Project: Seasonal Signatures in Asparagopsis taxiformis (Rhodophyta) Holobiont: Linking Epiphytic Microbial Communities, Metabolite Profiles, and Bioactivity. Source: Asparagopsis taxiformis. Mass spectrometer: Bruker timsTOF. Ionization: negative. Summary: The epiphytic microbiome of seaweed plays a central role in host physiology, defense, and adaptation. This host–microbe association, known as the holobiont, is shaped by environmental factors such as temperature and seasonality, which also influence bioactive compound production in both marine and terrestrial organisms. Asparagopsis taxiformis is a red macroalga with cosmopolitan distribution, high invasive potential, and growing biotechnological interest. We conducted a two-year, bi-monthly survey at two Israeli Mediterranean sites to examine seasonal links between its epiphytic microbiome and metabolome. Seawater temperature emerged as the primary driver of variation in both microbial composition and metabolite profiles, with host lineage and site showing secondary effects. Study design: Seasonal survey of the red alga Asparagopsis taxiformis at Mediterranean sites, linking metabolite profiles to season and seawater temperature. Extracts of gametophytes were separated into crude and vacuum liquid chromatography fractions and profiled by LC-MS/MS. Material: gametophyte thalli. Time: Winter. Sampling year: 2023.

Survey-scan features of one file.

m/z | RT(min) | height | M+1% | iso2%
346.755 | 1.52 | 4.6e3 | - | -
255.234 | 1.52 | 1.7e3 | - | -
296.841 | 1.57 | 1.2e3 | - | -
213.851 | 1.58 | 1.2e3 | - | -
146.025 | 1.60 | 5.2e3 | - | -
388.835 | 1.60 | 1.3e3 | - | -
322.863 | 1.65 | 2.2e3 | - | -
156.943 | 1.65 | 2.2e3 | - | -
446.673 | 1.67 | 5.9e3 | - | -
118.030 | 1.67 | 2.1e3 | - | -
530.596 | 1.70 | 1.4e3 | - | -
528.598 | 1.72 | 2.9e3 | - | -
116.950 | 1.72 | 1.3e3 | - | -
336.754 | 1.74 | 2.0e3 | - | -
338.752 | 1.76 | 2.0e3 | - | -
264.926 | 1.79 | 1.2e3 | - | -
346.756 | 1.81 | 4.3e3 | - | -
448.672 | 1.81 | 3.9e3 | - | -
574.586 | 1.81 | 1.2e3 | - | -
524.601 | 1.82 | 1.4e3 | - | -
444.675 | 1.84 | 4.4e3 | - | -
526.599 | 1.88 | 2.5e3 | - | -
255.233 | 1.88 | 1.7e3 | - | -
442.677 | 1.93 | 1.3e3 | - | -
304.681 | 2.00 | 1.5e3 | - | -
252.752 | 2.17 | 1.3e3 | - | -
250.754 | 2.32 | 1.5e3 | - | -
264.926 | 2.32 | 1.2e3 | - | -
264.926 | 2.66 | 1.3e3 | - | -
250.754 | 2.68 | 1.3e3 | - | -
306.678 | 2.68 | 1.2e3 | - | -
304.681 | 2.75 | 1.7e3 | - | -
188.905 | 2.77 | 1.8e3 | - | -
328.880 | 2.78 | 2.2e3 | - | -
140.919 | 2.80 | 1.6e3 | - | -
448.672 | 2.82 | 1.4e3 | - | -
394.851 | 2.87 | 1.2e3 | - | -
146.025 | 2.96 | 1.1e3 | - | -
222.915 | 3.01 | 4.0e3 | - | -
394.851 | 3.16 | 1.2e3 | - | -
